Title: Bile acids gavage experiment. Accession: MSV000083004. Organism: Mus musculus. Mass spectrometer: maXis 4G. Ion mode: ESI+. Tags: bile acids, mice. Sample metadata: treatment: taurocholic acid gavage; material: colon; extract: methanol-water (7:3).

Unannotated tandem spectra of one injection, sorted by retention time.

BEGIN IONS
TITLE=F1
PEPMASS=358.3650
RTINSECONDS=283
95.0891 1
97.1041 2
105.0734 2
120.0905 2
131.0882 2
135.1183 1
184.2058 20
185.2029 2
200.2023 3
202.2191 31
203.2199 7
358.3661 100
END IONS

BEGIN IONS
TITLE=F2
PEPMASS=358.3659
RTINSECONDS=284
121.1049 1
184.2076 19
185.2107 4
200.2009 7
202.2162 33
203.2202 4
358.3662 100
END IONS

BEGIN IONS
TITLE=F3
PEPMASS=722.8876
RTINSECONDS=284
86.1004 9
130.1069 8
169.0984 13
187.0720 79
188.0743 11
244.1280 8
254.1494 40
260.1950 21
272.1585 35
282.1446 14
300.1561 100
301.1557 8
303.1678 15
375.2232 10
379.1988 18
432.1575 13
450.2312 14
488.3055 10
573.3098 25
573.8160 25
574.3011 8
722.8809 19
END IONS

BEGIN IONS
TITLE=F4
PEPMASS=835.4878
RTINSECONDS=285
120.0886 14
136.0741 11
147.1157 14
215.1386 9
229.1579 21
257.1249 39
258.1368 10
299.1665 58
300.1713 10
316.1989 22
373.2707 12
399.2065 9
399.2294 9
407.2702 11
417.2419 13
427.2280 100
428.2297 24
498.2829 9
564.2170 10
577.3785 17
578.3712 8
835.4952 33
END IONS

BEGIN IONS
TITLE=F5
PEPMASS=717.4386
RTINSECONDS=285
86.1026 7
120.0841 10
166.0826 7
187.1104 7
201.1261 8
212.0868 8
214.1207 100
215.1237 18
229.1565 8
244.1653 20
299.2058 32
300.1530 8
310.1394 9
326.1555 11
327.2024 51
328.2068 11
357.2536 8
394.2788 8
396.1935 7
523.2528 10
554.3439 10
714.4439 8
END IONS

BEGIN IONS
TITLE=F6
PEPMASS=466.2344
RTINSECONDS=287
84.0497 10
86.1015 25
109.1051 6
112.0788 32
113.0776 8
120.0835 7
124.1157 22
126.1301 10
139.0865 7
160.0786 15
166.0865 7
169.1340 41
172.1161 9
181.1346 70
182.1379 11
225.1590 100
226.1622 21
228.0479 19
229.1371 7
253.1541 6
273.1612 11
339.1346 7
END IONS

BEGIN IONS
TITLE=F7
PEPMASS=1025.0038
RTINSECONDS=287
232.1422 46
256.1272 27
325.0985 8
436.2227 9
442.2745 100
443.2834 26
454.2307 26
455.2405 13
470.2964 10
535.2869 83
536.2869 26
537.2866 13
553.3005 69
554.2933 13
571.3279 9
700.3657 31
701.3638 10
801.3818 27
802.3928 11
872.4180 15
973.4624 17
974.4582 9
END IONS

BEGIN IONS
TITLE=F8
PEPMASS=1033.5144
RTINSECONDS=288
175.1237 9
232.1407 30
256.1257 12
442.2756 100
443.2751 20
454.2345 16
498.2847 9
516.3078 12
535.2837 73
536.2875 34
553.2954 93
554.2981 13
571.3172 16
642.3025 13
700.3792 24
801.3766 22
802.3796 18
872.4005 11
973.4637 12
974.4595 10
1024.5356 14
1025.0171 14
END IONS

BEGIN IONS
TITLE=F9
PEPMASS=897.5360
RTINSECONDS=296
101.0771 5
137.0835 5
152.0872 4
354.2608 5
355.2599 58
356.2661 14
357.2796 4
371.2578 7
373.2714 100
374.2763 31
375.2855 9
389.1758 5
389.2643 5
390.2739 6
391.2766 22
407.2366 6
412.2003 6
453.2271 9
498.3185 4
511.2512 5
539.2972 5
895.3141 5
END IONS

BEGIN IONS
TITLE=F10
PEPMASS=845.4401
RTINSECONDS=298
169.1101 12
215.1434 13
323.2550 8
355.2630 67
356.2661 15
373.2725 100
374.2751 25
381.3128 8
391.2731 10
399.3192 8
405.2603 18
423.2715 11
431.2707 18
432.2697 29
433.2855 15
434.2796 9
435.3448 9
440.2195 12
449.3311 11
451.2212 11
451.2877 9
807.9900 9
END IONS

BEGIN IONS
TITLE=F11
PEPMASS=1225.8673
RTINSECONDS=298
355.2619 8
373.2724 29
374.2760 7
391.2824 23
392.2871 6
409.2934 11
817.5814 100
818.5854 53
819.5887 14
END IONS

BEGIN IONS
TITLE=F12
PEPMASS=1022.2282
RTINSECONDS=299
355.2613 31
356.2657 11
373.2713 100
374.2760 27
375.2785 6
391.2823 62
392.2869 13
409.2914 21
817.5829 46
818.5845 23
819.5867 7
END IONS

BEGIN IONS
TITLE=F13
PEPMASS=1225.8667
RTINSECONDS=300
355.2607 14
373.2712 53
374.2728 11
391.2816 33
392.2856 8
409.2932 14
817.5795 100
818.5823 54
819.5853 14
END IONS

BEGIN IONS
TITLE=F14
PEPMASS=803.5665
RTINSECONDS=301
323.2341 5
341.2454 100
342.2491 27
355.2590 8
359.2563 47
360.2593 15
373.2690 5
377.2708 7
395.2849 10
END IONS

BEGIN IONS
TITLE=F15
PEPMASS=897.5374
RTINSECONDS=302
263.1356 5
313.2098 6
337.2465 6
355.2608 59
356.2619 20
371.2580 7
373.2715 100
374.2759 21
375.2746 6
389.2683 8
391.2831 13
395.2925 7
453.2269 6
END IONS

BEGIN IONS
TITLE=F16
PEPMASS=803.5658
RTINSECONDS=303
189.1118 8
197.1553 9
201.1262 14
295.2227 13
323.2351 17
324.2297 7
341.2467 100
342.2469 33
355.2632 55
359.2550 68
360.2685 16
373.2776 29
374.2723 10
377.1696 7
377.2778 13
393.2243 8
395.2409 13
395.2897 15
396.3025 8
397.3130 9
398.2056 8
515.3173 8
END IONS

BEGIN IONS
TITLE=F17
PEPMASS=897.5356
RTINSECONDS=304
337.2495 8
355.2620 65
356.2650 35
371.2533 6
373.2734 100
374.2757 22
375.2850 6
379.2963 14
380.2970 4
389.2615 9
390.2682 4
391.2787 6
489.2278 5
489.3096 9
END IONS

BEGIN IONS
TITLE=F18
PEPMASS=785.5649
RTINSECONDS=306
361.2828 49
362.2869 13
379.2936 100
380.2978 25
END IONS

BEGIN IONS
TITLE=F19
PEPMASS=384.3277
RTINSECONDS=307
81.0761 10
91.0585 11
93.0749 12
94.0776 8
95.0870 10
105.0731 8
106.0779 7
107.0530 6
107.0912 8
108.0938 7
109.1060 11
123.1204 11
133.1032 12
134.1048 7
135.1219 6
147.1201 13
161.1344 16
178.1699 5
231.2123 6
348.2892 100
349.2915 27
365.3080 12
END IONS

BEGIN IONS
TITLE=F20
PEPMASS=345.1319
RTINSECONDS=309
93.0737 12
102.0684 8
107.0756 6
109.0891 6
111.0861 6
114.0737 6
117.0702 6
119.0896 7
130.0816 6
131.0886 8
133.1075 12
147.1204 8
152.1177 7
155.0876 6
159.0448 6
159.1239 7
183.0769 9
189.1690 7
211.0770 100
212.0786 19
253.0867 53
271.0917 9
END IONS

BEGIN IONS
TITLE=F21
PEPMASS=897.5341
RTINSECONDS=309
101.0694 7
217.1298 8
227.1279 6
337.2484 10
354.2484 7
355.2626 62
356.2639 29
361.2780 6
373.2714 100
374.2755 49
375.2800 7
379.2990 15
389.2646 25
391.2812 63
426.3175 8
473.2916 15
485.2927 9
489.3219 6
491.3074 63
491.3672 10
492.3139 9
493.2453 8
END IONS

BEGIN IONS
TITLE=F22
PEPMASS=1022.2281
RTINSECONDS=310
355.2617 10
373.2715 48
374.2766 13
391.2829 100
392.2867 26
393.2888 6
817.5806 52
818.5864 29
819.5885 8
END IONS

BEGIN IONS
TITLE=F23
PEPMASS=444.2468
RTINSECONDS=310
94.0688 5
122.0618 9
138.0949 100
139.0940 12
140.1094 16
207.1472 27
223.1782 5
228.0535 5
251.1727 36
252.1735 4
279.1713 5
END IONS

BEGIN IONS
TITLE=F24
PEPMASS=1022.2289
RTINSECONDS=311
320.1585 4
355.2605 7
373.2729 40
374.2768 16
391.2803 100
392.2861 24
611.2485 4
613.2837 13
615.2672 4
799.5629 4
817.5802 55
818.5887 26
819.5829 7
END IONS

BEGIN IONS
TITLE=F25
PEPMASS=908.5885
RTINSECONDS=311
391.2892 4
464.2818 100
465.2858 38
466.2820 12
480.2735 4
482.2926 34
483.2993 10
500.3005 26
501.3140 11
502.2959 4
END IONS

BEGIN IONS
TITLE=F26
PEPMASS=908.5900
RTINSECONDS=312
373.2739 6
431.2731 4
464.2814 100
465.2840 25
466.2781 11
482.2917 25
483.2923 10
485.2871 4
500.3009 31
501.3056 8
END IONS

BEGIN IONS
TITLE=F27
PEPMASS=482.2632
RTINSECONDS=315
86.1024 12
119.0736 6
120.0824 7
130.0682 8
132.0841 15
133.1032 5
135.0813 8
135.1197 5
158.0993 42
160.0784 15
166.0886 5
169.1333 10
176.0730 6
176.1082 100
177.1116 15
184.0761 5
188.1449 39
189.1505 5
199.1469 5
245.1636 16
289.1910 19
290.1903 10
END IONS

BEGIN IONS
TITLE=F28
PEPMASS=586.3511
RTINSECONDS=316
105.0735 9
110.0767 7
123.1122 7
143.0336 11
145.1012 8
149.1253 8
177.0395 7
180.1016 12
189.1142 11
199.1538 8
213.1706 12
285.1284 8
299.1438 8
301.1524 7
345.1306 9
355.2609 100
356.2665 23
357.2775 8
373.2734 10
374.2589 8
435.1866 7
568.2419 7
END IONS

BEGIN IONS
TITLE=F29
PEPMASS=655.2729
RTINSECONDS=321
86.0983 2
95.0879 2
98.0586 2
108.0197 2
145.0315 3
177.0556 9
205.0920 2
213.9323 2
238.1092 2
250.1141 2
293.1332 2
301.1414 1
315.1700 1
316.1713 3
357.1515 1
431.2026 1
443.1818 3
493.1224 2
552.2661 2
577.2465 2
653.3162 2
655.2728 100
END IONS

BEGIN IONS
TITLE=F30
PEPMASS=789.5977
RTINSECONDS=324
177.0597 4
276.2082 4
293.2123 4
307.2255 5
325.2366 9
326.2390 9
343.2480 8
355.2633 6
356.2711 8
361.2548 8
363.3000 53
364.3036 12
367.3335 6
373.2669 5
381.3093 100
382.3110 20
383.2402 60
383.3143 7
384.2434 14
385.3408 8
END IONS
